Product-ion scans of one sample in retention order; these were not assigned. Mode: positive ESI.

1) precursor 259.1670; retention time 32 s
'88.042','9';
'132.106','14';
'142.123','100';
'143.126','19';
'145.061','9';
'197.126','9';
'214.140','20';
'242.147','8';
'243.135','13';
'259.166','34'

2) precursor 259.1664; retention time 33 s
'84.048','7';
'129.065','13';
'142.123','100';
'143.126','6';
'197.133','15';
'222.882','8';
'231.054','6';
'233.958','7';
'242.153','9';
'243.135','7'

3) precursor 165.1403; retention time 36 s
'84.959','5';
'103.058','3';
'109.076','32';
'120.081','100';
'121.086','7';
'125.985','5';
'139.088','3';
'143.983','3';
'162.004','6';
'165.140','63'

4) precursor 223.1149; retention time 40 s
'118.064','5';
'119.074','8';
'120.079','5';
'130.066','2';
'143.071','3';
'148.109','2';
'158.097','17';
'176.107','100';
'177.112','10';
'223.114','7'

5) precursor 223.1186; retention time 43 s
'107.050','2';
'118.066','3';
'119.074','11';
'143.075','1';
'158.098','11';
'159.082','1';
'159.096','2';
'176.107','100';
'177.111','10';
'223.116','3'

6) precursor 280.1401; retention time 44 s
'84.042','22';
'104.054','31';
'116.073','72';
'136.076','100';
'136.994','12';
'137.076','14';
'150.058','40';
'169.076','12';
'182.087','16';
'264.054','13'

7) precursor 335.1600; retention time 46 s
'98.060','9';
'129.056','10';
'130.068','15';
'135.068','25';
'175.068','11';
'192.104','100';
'193.106','12';
'296.852','9';
'312.146','10';
'335.160','70'

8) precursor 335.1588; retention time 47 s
'116.073','10';
'135.070','27';
'174.095','18';
'192.104','100';
'193.105','11';
'224.986','9';
'298.185','8';
'331.213','12';
'333.149','11';
'335.158','41'

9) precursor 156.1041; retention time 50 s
'82.074','5';
'98.975','6';
'104.030','5';
'105.034','6';
'106.995','14';
'107.084','6';
'133.981','19';
'134.007','6';
'143.035','6';
'156.102','100'

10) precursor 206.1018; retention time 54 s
'118.065','11';
'143.075','5';
'144.082','17';
'146.061','43';
'147.064','3';
'159.093','15';
'170.062','10';
'188.032','6';
'188.072','100';
'189.075','8'

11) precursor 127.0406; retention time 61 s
'82.064','8';
'84.959','36';
'98.983','5';
'102.969','6';
'120.979','16';
'127.039','100'

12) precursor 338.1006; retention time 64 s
'84.041','67';
'99.045','59';
'148.086','79';
'210.049','86';
'245.032','76';
'249.946','95';
'252.054','93';
'302.072','100';
'313.177','74';
'316.891','71'

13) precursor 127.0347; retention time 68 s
'84.887','12';
'84.959','100';
'102.955','9';
'102.968','24';
'109.002','9';
'120.983','12'

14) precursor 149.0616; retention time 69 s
'84.959','10';
'85.041','8';
'104.009','9';
'105.019','8';
'122.021','14';
'130.016','8';
'132.001','23';
'137.057','11';
'144.034','10';
'149.063','100'

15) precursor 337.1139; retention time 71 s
'174.096','28';
'192.100','100';
'219.016','38';
'223.279','29';
'227.981','44';
'243.088','45';
'266.123','34';
'268.955','29';
'291.979','33';
'317.055','25'

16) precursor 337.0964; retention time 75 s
'135.068','100';
'172.028','44';
'179.185','50';
'183.982','47';
'195.032','44';
'215.048','50';
'263.096','44';
'290.087','64';
'319.977','44';
'331.217','59'

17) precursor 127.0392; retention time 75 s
'84.960','52';
'120.983','4';
'127.040','100'

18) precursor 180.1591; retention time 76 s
'109.075','100';
'129.006','13';
'140.952','15';
'141.041','11';
'155.984','13';
'167.967','25';
'173.011','18';
'180.156','48'

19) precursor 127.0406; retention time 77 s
'84.960','58';
'97.993','7';
'100.076','7';
'102.970','32';
'108.043','5';
'110.054','8';
'114.971','6';
'127.039','100'

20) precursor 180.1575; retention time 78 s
'107.020','26';
'109.076','100';
'110.973','11';
'123.091','17';
'144.979','13';
'146.021','15';
'155.019','12';
'170.957','18';
'180.158','41'

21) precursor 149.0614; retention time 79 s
'84.081','6';
'105.029','13';
'122.015','9';
'130.966','6';
'132.002','12';
'132.955','6';
'134.023','10';
'137.057','10';
'139.023','7';
'149.060','100'

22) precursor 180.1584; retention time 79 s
'95.973','17';
'109.077','100';
'112.970','19';
'113.963','11';
'128.989','22';
'170.952','12';
'180.161','25'

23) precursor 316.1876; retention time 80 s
'128.988','8';
'141.036','8';
'149.061','100';
'150.063','10';
'174.904','8';
'175.156','8';
'216.930','8';
'246.107','8';
'258.159','9';
'299.154','10'

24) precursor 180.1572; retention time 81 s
'109.078','53';
'110.991','26';
'123.038','12';
'136.090','23';
'146.010','21';
'147.030','25';
'152.951','20';
'157.976','22';
'176.974','12';
'180.157','100'

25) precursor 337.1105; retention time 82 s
'194.056','2';
'204.087','3';
'206.119','7';
'207.122','3';
'235.021','2';
'279.154','2';
'292.925','3';
'293.918','2';
'306.129','2';
'337.105','100'

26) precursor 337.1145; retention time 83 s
'89.110','21';
'180.111','27';
'187.034','24';
'206.120','100';
'207.119','50';
'228.213','25';
'232.993','29';
'249.147','27';
'258.074','21';
'298.818','29'

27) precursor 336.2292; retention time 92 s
'84.956','7';
'130.064','15';
'177.015','8';
'206.117','57';
'207.125','10';
'229.772','8';
'257.074','7';
'302.104','10';
'333.006','7';
'336.233','100'

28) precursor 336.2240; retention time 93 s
'115.098','29';
'149.097','48';
'154.042','37';
'157.091','28';
'206.118','100';
'207.126','41';
'257.160','27';
'271.045','32';
'304.029','27';
'304.194','33'

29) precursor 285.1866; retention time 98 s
'86.062','3';
'100.073','4';
'112.994','3';
'116.075','4';
'142.123','100';
'143.127','18';
'144.128','4';
'221.969','4';
'234.962','4';
'266.137','3'

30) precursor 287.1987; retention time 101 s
'118.957','4';
'142.123','100';
'143.126','17';
'202.011','5';
'217.997','4';
'234.010','4';
'246.917','4';
'263.007','4';
'285.176','7';
'287.198','24'

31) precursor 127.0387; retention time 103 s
'82.061','12';
'84.960','87';
'97.989','11';
'102.969','17';
'110.063','7';
'120.979','9';
'120.992','13';
'127.038','100'

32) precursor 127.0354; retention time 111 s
'83.049','12';
'84.957','100';
'97.990','12';
'102.970','31';
'108.044','15';
'109.026','38';
'116.975','11'

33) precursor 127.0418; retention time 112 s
'81.072','6';
'84.048','6';
'84.962','27';
'97.006','6';
'102.967','6';
'109.026','5';
'110.032','6';
'112.011','5';
'120.977','5';
'127.040','100'

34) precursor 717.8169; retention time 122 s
'138.056','100';
'139.060','19';
'168.064','16';
'204.089','77';
'230.117','10';
'366.143','63';
'367.149','26';
'433.248','13';
'589.300','10';
'704.361','13'

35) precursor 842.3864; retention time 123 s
'138.057','48';
'168.067','32';
'186.078','15';
'187.106','21';
'204.087','51';
'366.144','100';
'528.760','14';
'564.585','15';
'749.420','19';
'842.395','17'

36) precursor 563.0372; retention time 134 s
'156.011','7';
'271.036','17';
'293.016','100';
'294.017','12';
'295.012','14';
'311.028','8';
'334.039','6';
'362.995','8';
'363.022','8';
'521.415','6'

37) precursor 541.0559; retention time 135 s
'156.013','57';
'266.148','7';
'271.031','100';
'272.039','23';
'272.994','8';
'273.030','11';
'363.015','7';
'384.037','9';
'403.686','7';
'452.137','10'

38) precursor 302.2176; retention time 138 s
'116.067','5';
'124.114','4';
'142.095','8';
'142.123','100';
'143.127','11';
'144.080','4';
'159.092','7';
'209.135','3';
'226.069','4';
'302.216','12'

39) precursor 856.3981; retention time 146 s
'138.053','32';
'168.071','12';
'186.077','11';
'204.090','35';
'215.142','32';
'366.141','100';
'383.230','21';
'385.209','20';
'392.092','10';
'581.331','15'

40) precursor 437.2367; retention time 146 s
'122.059','7';
'201.137','11';
'282.029','7';
'316.043','7';
'318.170','8';
'337.208','10';
'338.667','8';
'390.894','7';
'415.148','8';
'437.232','100'

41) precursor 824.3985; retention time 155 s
'138.055','91';
'144.066','24';
'168.067','82';
'186.077','21';
'204.087','100';
'205.086','17';
'366.139','95';
'512.191','16';
'545.292','40';
'751.890','16'

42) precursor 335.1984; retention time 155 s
'142.081','19';
'142.123','100';
'160.072','17';
'162.043','24';
'188.073','23';
'214.067','18';
'242.025','16';
'261.153','18';
'306.114','16';
'335.201','62'

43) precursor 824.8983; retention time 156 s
'138.054','50';
'168.069','36';
'181.100','16';
'186.080','25';
'204.089','100';
'366.140','97';
'512.201','40';
'545.294','30';
'771.453','27';
'772.478','17'

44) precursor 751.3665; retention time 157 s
'126.057','25';
'138.055','41';
'168.065','44';
'181.094','12';
'199.110','13';
'204.086','71';
'366.142','100';
'367.141','23';
'368.148','12';
'545.295','30'

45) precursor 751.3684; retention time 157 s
'138.055','50';
'168.066','43';
'181.098','10';
'186.079','16';
'204.087','61';
'366.141','100';
'367.144','19';
'545.294','36';
'546.296','9';
'751.372','9'

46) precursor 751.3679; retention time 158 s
'126.055','13';
'138.056','51';
'168.065','45';
'186.080','14';
'204.087','57';
'366.140','100';
'367.145','18';
'545.294','35';
'546.302','13';
'589.316','12'

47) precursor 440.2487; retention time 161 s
'119.048','17';
'147.045','100';
'148.049','29';
'149.061','13';
'206.120','79';
'207.123','16';
'277.197','13';
'292.207','15';
'294.214','64';
'438.235','42'

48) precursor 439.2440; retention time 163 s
'147.042','88';
'204.103','100';
'205.114','24';
'221.132','23';
'275.176','23';
'291.067','34';
'292.202','60';
'293.204','30';
'323.095','43';
'439.245','41'

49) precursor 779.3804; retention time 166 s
'126.056','15';
'138.055','54';
'142.123','23';
'144.066','13';
'168.066','42';
'186.076','18';
'204.089','54';
'366.140','100';
'367.153','10';
'545.295','18'

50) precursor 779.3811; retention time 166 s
'126.053','8';
'138.054','56';
'168.067','27';
'186.079','13';
'204.087','37';
'255.208','6';
'366.141','100';
'367.144','13';
'545.296','25';
'546.302','13'

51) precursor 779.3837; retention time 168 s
'126.056','17';
'138.057','54';
'168.066','33';
'204.086','63';
'205.094','21';
'255.205','18';
'366.143','100';
'545.234','16';
'545.308','54';
'731.271','17'

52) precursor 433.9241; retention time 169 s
'86.097','9';
'119.052','20';
'129.144','8';
'147.045','100';
'204.103','51';
'218.115','13';
'274.190','11';
'275.179','21';
'292.199','34';
'431.273','8'

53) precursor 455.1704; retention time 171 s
'140.071','11';
'143.084','13';
'159.095','16';
'164.072','21';
'165.089','12';
'203.113','13';
'255.206','13';
'272.079','24';
'332.102','100';
'453.188','17'

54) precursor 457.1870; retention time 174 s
'116.072','11';
'136.074','15';
'164.076','10';
'228.081','8';
'271.080','8';
'314.097','20';
'332.100','100';
'333.096','16';
'334.099','9';
'457.187','12'

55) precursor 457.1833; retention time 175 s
'140.068','9';
'214.165','6';
'270.101','10';
'314.086','12';
'332.058','8';
'332.099','100';
'333.102','17';
'389.227','6';
'454.229','7';
'457.190','17'

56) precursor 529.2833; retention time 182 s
'147.044','71';
'148.046','7';
'204.105','52';
'218.118','19';
'275.179','15';
'323.097','11';
'421.213','39';
'422.211','11';
'499.136','11';
'529.282','100'

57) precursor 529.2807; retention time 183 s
'147.045','75';
'148.045','9';
'204.102','59';
'205.107','23';
'218.126','13';
'275.176','16';
'323.093','16';
'421.213','34';
'422.215','20';
'529.282','100'

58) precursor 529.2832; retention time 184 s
'147.044','100';
'192.093','13';
'204.102','56';
'205.109','19';
'218.122','18';
'323.095','20';
'391.181','14';
'421.214','63';
'422.212','28';
'529.285','93'

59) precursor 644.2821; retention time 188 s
'231.098','10';
'299.174','13';
'344.171','25';
'345.183','18';
'488.976','13';
'519.207','21';
'520.205','46';
'552.125','11';
'618.867','11';
'644.281','100'

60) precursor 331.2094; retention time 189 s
'108.049','5';
'149.061','9';
'154.038','6';
'170.065','5';
'249.074','5';
'265.090','5';
'288.202','5';
'290.931','7';
'329.196','13';
'331.211','100'

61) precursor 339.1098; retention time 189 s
'159.073','9';
'238.037','6';
'239.110','7';
'254.075','9';
'281.164','8';
'285.178','7';
'326.934','6';
'333.151','6';
'337.061','7';
'337.107','100'

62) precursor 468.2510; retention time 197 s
'211.124','10';
'225.140','13';
'270.140','13';
'285.162','23';
'286.163','19';
'343.169','13';
'344.174','100';
'345.178','38';
'466.238','52';
'468.248','99'

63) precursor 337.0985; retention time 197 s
'177.056','29';
'210.117','25';
'229.099','21';
'257.137','58';
'285.124','81';
'287.089','20';
'303.134','100';
'304.143','30';
'324.050','20';
'331.217','26'

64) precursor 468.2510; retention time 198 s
'225.138','10';
'269.130','16';
'285.163','25';
'286.167','10';
'343.166','24';
'344.176','82';
'345.178','17';
'465.204','29';
'466.239','38';
'468.251','100'

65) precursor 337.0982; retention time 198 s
'185.083','40';
'224.075','26';
'229.130','29';
'257.123','26';
'285.128','100';
'293.011','33';
'294.115','29';
'303.132','72';
'321.189','31';
'324.132','27'

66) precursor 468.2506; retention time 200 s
'211.124','11';
'225.139','12';
'285.161','22';
'286.168','10';
'343.168','25';
'344.174','100';
'345.176','21';
'465.200','13';
'466.232','26';
'468.252','97'

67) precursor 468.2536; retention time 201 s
'211.123','14';
'269.132','6';
'271.143','7';
'285.162','22';
'286.163','6';
'343.165','17';
'344.176','88';
'345.179','15';
'466.233','15';
'468.252','100'

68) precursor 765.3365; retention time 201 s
'164.079','5';
'216.032','5';
'343.164','11';
'519.199','100';
'520.136','4';
'520.211','17';
'521.203','6';
'642.271','5';
'763.320','15';
'765.333','30'

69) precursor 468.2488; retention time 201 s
'211.124','23';
'212.130','8';
'269.129','10';
'271.152','7';
'285.163','30';
'343.171','15';
'344.175','92';
'345.177','27';
'466.234','19';
'468.251','100'

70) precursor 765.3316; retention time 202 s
'210.118','5';
'343.168','11';
'386.180','5';
'501.186','5';
'519.143','6';
'519.200','100';
'520.201','22';
'641.255','5';
'763.321','10';
'765.335','25'

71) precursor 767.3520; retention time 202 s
'343.169','7';
'344.167','5';
'385.182','5';
'501.195','4';
'519.197','100';
'520.206','26';
'521.208','10';
'642.253','4';
'765.333','52';
'767.352','74'

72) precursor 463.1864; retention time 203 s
'180.092','7';
'211.124','17';
'212.145','7';
'224.112','7';
'269.128','11';
'281.816','8';
'344.178','14';
'386.311','7';
'420.981','8';
'463.182','100'

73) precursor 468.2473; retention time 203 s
'211.130','11';
'225.141','16';
'271.149','21';
'285.161','51';
'343.167','15';
'344.173','100';
'345.176','23';
'346.179','8';
'466.233','10';
'468.247','79'

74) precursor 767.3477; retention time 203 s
'343.167','15';
'385.178','7';
'519.135','9';
'519.199','100';
'520.200','33';
'521.207','6';
'642.263','9';
'643.273','8';
'765.334','49';
'767.348','80'

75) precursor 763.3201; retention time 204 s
'343.174','17';
'385.176','7';
'473.196','4';
'501.196','7';
'519.198','100';
'520.208','26';
'521.208','5';
'640.257','4';
'642.273','8';
'763.315','9'

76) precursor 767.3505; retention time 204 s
'343.165','19';
'344.168','6';
'385.178','7';
'501.191','8';
'519.198','100';
'520.201','26';
'521.209','6';
'642.267','6';
'765.338','31';
'767.349','78'

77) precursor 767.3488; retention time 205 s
'343.168','45';
'344.174','9';
'385.184','8';
'466.223','5';
'501.185','8';
'519.198','100';
'520.201','23';
'521.195','6';
'765.339','25';
'767.352','63'

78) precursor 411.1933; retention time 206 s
'117.036','13';
'139.000','14';
'145.028','19';
'147.047','14';
'177.055','100';
'235.147','68';
'265.152','32';
'266.156','20';
'342.336','11';
'411.196','57'

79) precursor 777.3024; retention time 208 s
'146.059','7';
'174.127','6';
'200.149','6';
'463.088','12';
'463.142','13';
'463.182','100';
'464.192','24';
'488.669','7';
'580.184','8';
'688.723','6'

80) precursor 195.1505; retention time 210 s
'98.041','5';
'109.929','7';
'125.072','29';
'132.989','5';
'134.960','6';
'150.064','6';
'165.014','5';
'172.119','8';
'188.041','5';
'195.149','100'

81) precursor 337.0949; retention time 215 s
'97.038','19';
'125.078','22';
'195.041','22';
'241.082','16';
'259.859','20';
'261.242','23';
'270.130','20';
'324.144','100';
'324.387','20';
'325.149','15'

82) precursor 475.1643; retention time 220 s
'180.130','12';
'299.140','100';
'300.147','17';
'302.985','13';
'340.153','11';
'355.340','13';
'356.116','18';
'403.925','13';
'411.035','12';
'412.100','12'

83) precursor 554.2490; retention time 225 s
'231.103','12';
'287.121','11';
'292.138','11';
'341.139','11';
'369.871','11';
'375.110','12';
'453.186','11';
'460.093','13';
'530.178','12';
'554.246','100'

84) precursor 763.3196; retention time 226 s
'343.168','15';
'385.183','16';
'462.198','22';
'463.217','17';
'519.195','16';
'585.238','16';
'638.229','36';
'639.240','27';
'640.245','24';
'763.315','100'

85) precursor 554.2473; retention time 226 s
'167.086','8';
'259.015','8';
'266.104','12';
'404.101','9';
'433.668','10';
'500.220','10';
'518.241','9';
'536.223','8';
'538.226','13';
'554.245','100'

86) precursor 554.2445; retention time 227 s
'349.192','9';
'361.239','10';
'371.171','10';
'394.111','9';
'481.113','13';
'500.210','16';
'518.245','10';
'536.247','12';
'550.233','13';
'554.246','100'

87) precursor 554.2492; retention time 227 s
'99.987','10';
'224.085','10';
'301.141','11';
'421.208','8';
'430.116','9';
'500.213','15';
'520.236','7';
'536.243','8';
'551.274','7';
'554.247','100'

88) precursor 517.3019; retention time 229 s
'126.023','22';
'199.151','24';
'239.179','16';
'241.197','21';
'299.135','15';
'337.253','35';
'390.690','15';
'462.266','100';
'463.279','40';
'480.276','46'

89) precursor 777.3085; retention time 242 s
'253.131','18';
'285.134','16';
'299.141','100';
'300.145','20';
'301.143','15';
'475.174','91';
'476.182','40';
'477.187','15';
'601.270','28';
'775.464','16'

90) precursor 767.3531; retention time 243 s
'180.104','100';
'181.108','17';
'301.157','31';
'303.174','57';
'356.135','32';
'477.191','36';
'479.203','40';
'519.200','30';
'642.265','16';
'644.285','31'

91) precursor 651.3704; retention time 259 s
'165.094','30';
'220.026','12';
'337.112','16';
'473.331','22';
'475.341','77';
'476.343','17';
'477.341','15';
'649.242','16';
'649.362','30';
'651.365','100'

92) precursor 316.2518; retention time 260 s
'85.027','65';
'101.060','9';
'106.045','13';
'149.059','54';
'153.982','10';
'216.126','10';
'229.130','12';
'248.135','14';
'257.178','26';
'316.252','100'

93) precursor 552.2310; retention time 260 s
'395.228','25';
'413.239','46';
'414.240','14';
'431.242','28';
'493.195','23';
'511.207','28';
'512.210','10';
'529.216','100';
'530.215','43';
'531.212','12'

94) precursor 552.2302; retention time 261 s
'395.228','19';
'413.239','61';
'414.239','11';
'431.247','29';
'449.255','12';
'493.201','25';
'511.205','30';
'529.216','100';
'530.218','26';
'531.214','11'

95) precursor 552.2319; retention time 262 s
'395.229','19';
'396.229','9';
'413.237','36';
'414.242','12';
'431.249','24';
'432.255','12';
'493.194','19';
'511.205','34';
'529.213','100';
'530.214','24'

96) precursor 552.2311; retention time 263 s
'395.231','26';
'413.237','51';
'414.247','13';
'431.249','19';
'432.256','11';
'493.195','19';
'511.203','44';
'529.217','100';
'530.218','31';
'531.208','9'

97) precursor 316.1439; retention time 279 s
'124.073','11';
'149.058','46';
'150.065','11';
'180.024','8';
'180.104','100';
'239.078','7';
'240.057','36';
'301.166','8';
'303.170','12';
'308.141','7'

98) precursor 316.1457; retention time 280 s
'120.087','16';
'122.068','12';
'124.075','14';
'149.059','100';
'180.102','59';
'222.040','26';
'224.062','15';
'240.062','18';
'303.170','50';
'304.177','21'

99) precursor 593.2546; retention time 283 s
'180.103','100';
'181.106','17';
'301.155','9';
'303.172','96';
'304.176','14';
'343.164','15';
'344.173','6';
'468.255','10';
'469.258','10';
'591.317','10'

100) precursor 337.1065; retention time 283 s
'76.923','4';
'122.061','5';
'170.015','5';
'180.101','16';
'206.025','5';
'297.108','4';
'316.148','6';
'335.181','5';
'335.225','5';
'337.107','100'

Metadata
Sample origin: Homo sapiens
Acquired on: impact
Sample: time: day 0; clinical group: healthy; extract: ethanol-water (9:1); material: feces; method: C18 reverse phase, ESI positive, Maxis Impact HD
Dataset: Malawi Legume Study
Accession: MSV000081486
